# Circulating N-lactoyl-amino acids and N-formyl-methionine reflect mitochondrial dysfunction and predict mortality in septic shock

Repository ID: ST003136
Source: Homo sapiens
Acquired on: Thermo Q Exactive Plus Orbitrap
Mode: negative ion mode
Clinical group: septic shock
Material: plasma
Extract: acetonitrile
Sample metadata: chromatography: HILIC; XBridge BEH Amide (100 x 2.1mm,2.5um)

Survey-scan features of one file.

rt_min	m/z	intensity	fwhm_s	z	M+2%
4.58	119.035	1.7e7	5	1	1
4.58	144.030	4.0e6	10	1	-
4.58	126.020	2.4e6	10	1	-
4.58	258.075	1.1e6	6	1	33
4.60	151.007	3.5e6	15	1	4
4.64	394.029	2.8e6	7	1	9
4.64	350.039	1.5e6	7	1	7
4.66	266.580	2.5e6	12	2	-
4.68	534.167	5.5e6	13	1	3
4.68	196.058	3.8e6	13	2	-
4.76	144.067	2.0e7	7	1	1
4.76	311.666	3.6e6	5	2	-
4.76	222.135	1.2e6	9	1	-
4.78	180.067	2.5e7	6	1	1
4.78	165.005	1.3e7	8	1	-
4.78	96.021	2.8e6	6	1	-
4.78	468.171	1.4e6	6	1	-
4.80	182.032	1.2e8	9	1	1
4.80	139.026	1.4e7	9	1	1
4.80	387.053	3.1e6	7	1	-
4.80	183.029	2.2e6	9	1	-
4.82	488.160	1.5e6	6	1	-
4.88	116.072	3.3e7	6	1	-
4.88	199.969	5.6e6	7	1	8
4.88	367.105	2.6e6	15	-	-
4.88	329.029	1.2e6	6	-	-
4.90	146.046	1.8e7	6	1	-
4.91	128.035	4.2e7	6	1	1
4.91	124.007	4.1e7	8	1	4
4.91	271.004	3.5e6	6	1	8
4.91	308.099	2.8e6	9	1	2
4.91	129.039	2.2e6	6	1	-
4.91	249.022	2.1e6	6	-	-
4.93	83.025	1.2e6	8	1	-
4.95	105.019	3.1e6	4	1	-
4.95	331.072	2.0e6	6	1	-
4.95	158.046	1.2e6	6	1	-
4.97	169.062	1.1e6	6	-	-
4.99	105.019	8.9e6	9	1	-
4.99	373.126	1.9e6	5	-	-
4.99	180.034	1.7e6	4	-	-
5.01	261.029	4.5e6	6	-	-
5.01	264.088	3.4e6	5	1	-
5.01	87.009	1.6e6	6	-	-
5.01	71.014	1.3e6	4	-	-
5.01	118.041	1.1e6	4	-	-
5.03	114.056	3.1e7	5	1	-
5.03	182.043	5.1e6	5	2	-
5.03	991.309	4.6e6	3	-	-
5.03	506.135	4.4e6	6	1	-
5.03	123.048	2.5e6	3	-	-
5.03	399.130	2.2e6	12	1	-
5.03	252.564	1.7e6	10	2	-
5.03	165.005	1.2e6	8	-	-
5.03	230.569	1.1e6	5	2	-
5.05	92.035	1.5e7	5	-	-
5.05	287.052	7.5e6	5	1	-
5.05	131.035	2.9e6	3	-	-
5.05	111.020	2.7e6	6	-	-
5.07	495.152	4.6e8	6	1	5
5.07	319.118	5.4e6	6	1	-
5.07	294.120	3.1e6	6	1	-
5.07	300.140	1.8e6	6	-	-
5.09	161.046	2.4e7	5	-	-
5.09	517.133	1.7e7	6	1	5
5.09	181.072	5.1e6	6	1	-
5.09	451.147	4.3e6	5	1	-
5.09	342.596	3.0e6	7	2	-
5.09	90.019	3.0e6	6	-	-
5.09	259.013	2.7e6	6	-	-
5.09	432.627	2.4e6	8	2	-
5.09	383.135	2.1e6	5	-	-
5.09	697.196	2.1e6	5	1	-
5.09	175.072	1.6e6	6	-	-
5.09	345.606	1.4e6	7	2	-
5.09	185.057	1.3e6	5	-	-
5.09	100.031	1.2e6	5	-	-
5.09	351.141	1.2e6	5	-	-
5.11	247.051	8.6e7	6	1	4
5.11	215.033	5.5e7	14	1	32
5.11	89.025	4.8e7	5	1	-
5.11	124.007	3.1e7	6	1	5
5.11	221.053	2.9e7	14	-	-
5.11	182.032	2.5e7	7	1	-
5.11	101.025	2.1e7	6	-	-
5.11	223.050	9.6e6	14	-	-
5.11	177.040	5.2e6	17	1	-
5.11	311.666	3.2e6	6	2	-
5.11	139.026	2.7e6	7	-	-
5.11	435.638	2.4e6	8	2	-
5.11	183.089	2.4e6	6	-	-
5.11	114.020	2.2e6	3	-	-
5.11	404.708	2.0e6	6	2	-
5.11	220.050	1.8e6	14	-	-
5.11	116.929	1.7e6	19	-	-
5.11	299.098	1.7e6	6	-	-
5.11	308.099	1.4e6	5	-	-
5.11	304.071	1.3e6	7	-	-
5.11	360.131	1.3e6	7	1	-
5.13	71.014	2.6e7	6	1	-
5.13	132.030	2.0e7	7	1	-
5.13	401.698	3.9e6	6	2	-
5.13	196.073	3.5e6	6	-	-
5.13	340.125	1.6e6	9	1	73
5.13	485.167	1.4e6	5	1	-
5.13	325.135	1.3e6	5	-	-
5.13	494.740	1.2e6	5	2	-
5.15	74.024	2.3e7	12	-	-
5.15	155.046	5.8e6	10	1	-
5.15	160.061	4.4e6	9	1	10
5.15	311.110	1.5e6	6	-	-
5.15	139.051	1.4e6	6	-	-
5.15	75.000	1.1e6	7	-	-
5.17	89.025	7.2e7	8	1	2
5.17	119.035	3.4e7	12	1	-
5.17	149.045	2.7e7	8	1	1
5.17	245.097	1.3e7	12	1	2
5.17	197.082	1.3e7	5	1	-
5.17	131.035	1.0e7	10	1	7
5.17	75.009	2.3e6	6	-	-
5.17	117.038	1.5e6	12	-	-
5.17	173.057	1.5e6	9	-	-
5.17	166.062	1.2e6	12	-	-
5.19	179.056	1.6e8	12	1	1
5.19	185.076	8.7e7	12	-	-
5.19	113.024	5.2e7	10	1	1
5.19	92.035	4.3e7	10	-	-
5.19	161.046	3.9e7	7	1	1
5.19	71.014	3.6e7	5	-	-
5.19	101.025	3.5e7	8	1	2
5.19	118.041	2.9e7	10	-	-
5.19	143.035	2.4e7	10	1	1
5.19	239.077	2.3e7	12	1	2
5.19	167.066	2.0e7	10	-	-
5.19	105.038	1.8e7	10	-	-
5.19	123.048	1.7e7	12	-	-
5.19	149.055	1.2e7	9	-	-
5.19	87.009	9.5e6	10	1	2
5.19	365.140	9.2e6	9	1	3
5.19	222.062	8.5e6	12	1	2
5.19	359.120	8.1e6	10	1	3
5.19	85.030	7.6e6	9	1	13
5.19	184.073	5.4e6	12	-	-
5.19	228.082	5.0e6	12	-	-
5.19	136.052	5.0e6	10	-	-
5.19	90.019	4.7e6	7	-	-
5.19	95.014	4.2e6	10	1	-
5.19	154.062	3.5e6	10	-	-
5.19	125.024	2.5e6	12	1	-
5.19	371.160	2.4e6	10	-	-
5.19	100.031	2.2e6	7	-	-
5.19	83.014	1.8e6	10	-	-
5.19	163.061	1.7e6	7	-	-
5.19	73.030	1.5e6	15	-	-
5.19	425.142	1.2e6	5	-	-
5.19	187.080	1.2e6	12	-	-
5.21	245.078	7.7e6	6	1	-
5.21	324.073	3.2e6	6	1	-
5.21	221.067	2.2e6	13	1	31
5.21	227.087	1.2e6	10	-	-
5.21	439.161	1.1e6	5	-	-
5.22	135.030	2.0e8	9	1	1
5.22	373.125	6.8e6	10	1	4
5.22	367.105	6.8e6	12	1	3
5.22	72.993	3.9e6	10	-	-
5.22	315.093	3.1e6	9	1	-
5.22	379.146	1.7e6	10	-	-
5.22	366.109	1.7e6	12	-	-
5.22	321.113	1.6e6	9	-	-
5.22	372.130	1.6e6	10	-	-
5.22	253.057	1.3e6	7	-	-
5.24	141.017	9.1e6	80	1	4
5.26	278.070	2.1e6	5	-	-
5.26	256.991	1.9e6	5	-	-
5.26	267.110	1.3e6	4	-	-
5.28	167.021	1.9e8	7	1	1
5.28	168.018	2.7e6	7	-	-
5.28	249.024	1.2e6	7	-	-
5.30	335.050	1.0e8	6	1	1
5.30	357.031	5.1e6	6	1	-
5.30	165.005	4.8e6	5	-	-
5.30	166.013	4.0e6	5	-	-
5.30	315.042	3.1e6	7	1	-
5.30	347.085	3.0e6	7	1	-
5.30	183.016	2.1e6	7	-	-
5.32	303.058	2.3e6	6	-	-
5.34	165.040	6.8e6	5	1	3
5.34	323.079	2.0e6	7	-	-
5.34	144.030	1.1e6	5	-	-
5.36	149.046	2.0e7	4	1	-
5.36	373.126	2.3e6	5	-	-
5.36	335.129	1.4e6	4	-	-
5.40	102.056	2.8e6	5	1	-
5.40	74.024	1.2e6	6	-	-
5.40	83.025	1.1e6	7	1	-
5.42	200.033	1.9e6	5	-	-
5.44	142.975	2.7e6	6	1	8
5.44	137.996	1.4e6	6	-	-
5.46	158.970	2.3e6	7	-	-
5.48	156.991	4.0e8	13	1	7
5.48	352.945	3.9e7	8	1	21
5.48	254.968	2.2e7	10	1	15
5.48	450.922	1.9e7	8	1	27
5.48	139.976	7.8e6	12	1	7
5.48	548.899	6.3e6	7	1	33
5.48	310.935	5.9e6	12	1	17
5.48	408.911	4.0e6	10	1	27
5.48	114.980	3.2e6	9	-	-
5.48	91.050	2.5e6	5	-	-
5.48	646.876	2.4e6	7	1	44
5.48	294.903	1.7e6	16	1	-
5.48	506.888	1.6e6	10	1	38
5.48	392.880	1.2e6	14	-	-
5.50	212.957	1.3e6	14	1	17
5.52	88.041	1.0e7	3	1	22
5.52	130.051	3.3e6	6	1	-
5.52	158.970	2.4e6	10	-	-
5.52	228.028	1.5e6	6	-	-
5.54	91.051	9.6e7	6	-	-
5.54	189.028	7.1e7	6	1	8
5.54	221.064	3.0e7	5	-	-
5.54	186.017	1.1e7	6	1	15
5.54	218.054	8.9e6	5	-	-
5.54	384.982	5.8e6	5	1	21
5.54	482.959	3.5e6	5	1	29
5.54	287.005	3.3e6	5	1	14
5.54	223.062	2.1e6	5	-	-
5.54	417.018	1.6e6	5	-	-
5.54	580.936	1.3e6	5	-	-
5.54	173.054	1.2e6	6	-	-
5.54	220.061	1.1e6	6	-	-
5.56	91.051	8.1e7	5	-	-
5.56	88.041	2.0e7	6	1	11
5.56	260.076	4.9e6	5	-	-
5.58	228.039	1.1e7	5	1	7
5.58	130.062	9.1e6	5	1	-
5.58	231.058	1.7e6	5	1	-
5.58	271.114	1.7e6	8	-	-
5.58	133.081	1.5e6	5	-	-
5.60	114.980	2.9e6	12	1	-
5.60	137.996	1.7e6	13	-	-
5.60	119.017	1.3e6	6	-	-
5.60	201.125	1.3e6	5	-	-
5.62	83.025	1.9e6	7	-	-
5.64	165.040	2.7e7	7	1	1
5.64	193.035	1.1e6	6	1	-
5.65	229.176	6.2e6	5	1	-
5.65	135.030	5.7e6	7	-	-
5.65	220.119	3.4e6	6	-	-
5.65	152.120	2.1e6	5	1	-
5.65	146.082	1.6e6	6	-	-
5.65	101.025	1.4e6	6	-	-
5.65	173.093	1.4e6	6	-	-
5.67	118.051	3.8e7	5	1	1
5.67	195.051	1.2e7	7	-	-
5.67	298.114	2.6e6	5	-	-
5.67	145.014	1.6e6	5	-	-
5.67	304.135	1.3e6	4	-	-
5.69	94.981	1.9e6	6	-	-
5.69	315.042	1.6e6	6	-	-
5.71	200.054	6.0e6	6	-	-
5.71	173.053	3.0e6	6	-	-
5.71	127.051	2.7e6	5	-	-
5.71	238.994	2.7e6	5	-	-
5.71	360.990	1.3e6	3	-	-
5.73	320.997	9.1e6	7	1	6
5.73	403.000	7.7e6	7	1	8
5.73	485.003	5.6e6	7	-	-
5.73	209.054	1.2e6	5	-	-
5.75	140.961	2.9e6	14	-	-
5.75	141.008	2.3e6	11	-	-
5.77	158.035	1.0e7	5	-	-
5.77	156.028	4.9e6	6	1	-
5.77	322.041	3.8e6	5	-	-
5.77	76.032	3.7e6	5	-	-
5.77	404.044	3.0e6	5	-	-
5.77	320.034	1.9e6	5	-	-
5.77	291.008	1.9e6	36	-	-
5.77	240.038	1.8e6	7	-	-
5.77	486.047	1.8e6	5	-	-
5.77	373.011	1.7e6	34	1	-
5.77	568.050	1.5e6	5	-	-
5.77	402.037	1.5e6	6	-	-
5.77	74.025	1.5e6	7	-	-
5.77	305.009	1.3e6	10	-	-
5.77	82.003	1.2e6	32	-	-
5.77	455.014	1.2e6	11	-	-
5.79	141.011	7.0e6	14	-	-
5.79	389.031	3.8e6	34	-	-
5.79	471.034	2.7e6	20	-	-
5.79	288.008	2.7e6	34	-	-
5.79	141.009	2.5e6	16	-	-
5.81	127.001	5.4e6	11	1	-
5.83	141.023	7.0e6	37	-	-
5.83	141.036	1.2e6	13	-	-
5.83	223.032	1.1e6	34	-	-
5.85	195.051	3.1e6	10	1	-
5.85	141.024	2.9e6	36	-	-
5.87	341.109	6.9e7	6	1	3
5.87	401.130	5.5e7	5	1	3
5.87	483.133	2.7e7	5	1	5
5.87	423.112	1.1e7	6	1	5
5.87	565.136	4.7e6	5	1	-
5.87	505.115	4.2e6	5	1	-
5.87	384.115	2.7e6	5	-	-
5.87	587.118	2.4e6	5	1	-
5.87	141.071	1.3e6	15	-	-
5.89	141.075	2.0e6	11	-	-
5.90	145.062	2.3e7	6	1	-
5.90	309.068	6.6e6	6	1	-
5.90	141.022	4.5e6	36	-	-
5.90	127.051	1.2e6	6	-	-
5.90	487.178	1.1e6	5	-	-
5.92	227.065	2.0e7	6	1	-
5.92	391.071	6.0e6	6	1	-
5.92	473.074	3.4e6	6	1	-
5.92	206.005	2.3e6	36	-	-
5.92	555.077	2.1e6	6	1	-
5.92	167.044	1.3e6	6	-	-
5.92	637.081	1.2e6	6	1	-
5.94	141.012	7.0e6	26	-	-
5.94	140.960	2.4e6	5	-	-
5.96	154.062	1.7e6	11	-	-
5.96	236.065	1.4e6	8	-	-
5.98	189.049	7.5e6	7	-	-
5.98	141.073	2.2e6	9	-	-
5.98	186.038	1.9e6	7	-	-
5.98	435.058	1.2e6	7	-	-
6.00	127.001	4.9e6	15	-	-
6.00	353.055	1.7e6	6	-	-
6.00	271.052	1.7e6	7	-	-
6.02	141.012	6.1e6	7	-	-
6.06	215.067	3.1e6	5	-	-
6.06	237.049	2.0e6	5	-	-
6.06	193.035	1.8e6	6	-	-
6.10	146.046	1.3e6	6	-	-
6.13	141.037	1.4e6	28	-	-
6.15	140.961	3.0e6	3	-	-
6.15	346.019	1.4e6	33	1	-
6.17	124.002	3.3e7	36	1	1
6.17	181.010	2.1e7	38	1	2
6.17	307.028	4.0e6	34	1	-
6.17	122.022	1.9e6	39	-	-
6.17	305.042	1.4e6	34	-	-
6.17	575.997	1.3e6	14	1	-
6.17	141.071	1.2e6	8	-	-
6.19	223.020	1.7e8	36	1	1
6.19	427.019	9.3e6	33	1	3
6.19	739.000	5.6e6	10	1	7
6.19	492.991	5.4e6	33	-	-
6.19	615.996	2.2e6	10	1	-
6.19	370.011	1.9e6	34	-	-
6.19	697.998	1.6e6	9	2	-
6.19	668.978	1.5e6	10	-	-
6.21	141.017	9.6e8	37	1	1
6.21	797.042	4.1e6	10	1	7
6.21	879.045	2.0e6	10	1	7
6.21	709.979	1.2e6	11	2	-
6.23	305.023	2.2e8	34	1	-
6.23	387.027	1.6e8	34	1	-
6.23	469.030	8.5e7	34	1	-
6.23	551.033	4.6e7	13	1	4
6.23	633.036	2.3e7	11	1	5
6.23	715.039	1.2e7	11	1	7
6.23	574.994	8.0e6	15	-	-
6.23	656.997	7.2e6	11	1	5
6.23	509.022	6.1e6	33	1	3
6.23	410.988	5.6e6	34	1	-
6.23	127.001	4.7e6	7	-	-
6.23	821.003	3.7e6	10	1	-
6.23	903.006	2.4e6	10	1	-
6.23	591.025	1.9e6	15	1	-
6.23	985.009	1.3e6	9	1	-
6.23	844.964	1.2e6	11	1	-
6.25	345.016	1.5e7	36	-	-
6.25	263.013	1.3e7	36	-	-
6.25	141.026	1.6e6	34	-	-
6.27	99.007	1.5e7	39	1	-
6.29	246.981	3.5e6	21	-	-
6.29	328.985	2.8e6	22	-	-
6.31	179.056	2.2e7	5	1	-
6.31	195.051	1.4e7	13	-	-
6.31	239.077	1.3e7	5	1	-
6.31	154.062	9.2e6	11	1	-
6.31	145.062	2.6e6	8	-	-
6.31	161.045	1.4e6	8	-	-
6.31	107.046	1.2e6	5	-	-
6.31	94.981	1.2e6	14	-	-
6.31	193.035	1.1e6	3	-	-
6.31	165.040	1.1e6	14	-	-
6.33	499.041	2.2e6	6	1	14
6.35	313.053	1.1e8	5	1	13
6.35	335.035	3.2e7	6	1	13
6.35	156.023	2.7e7	6	2	-
6.35	291.084	1.2e7	5	1	-
6.35	343.995	6.5e6	5	1	-
6.35	417.038	5.9e6	6	1	12
6.35	136.033	4.7e6	7	1	-
6.35	157.022	3.8e6	6	2	-
6.35	315.042	2.8e6	6	1	-
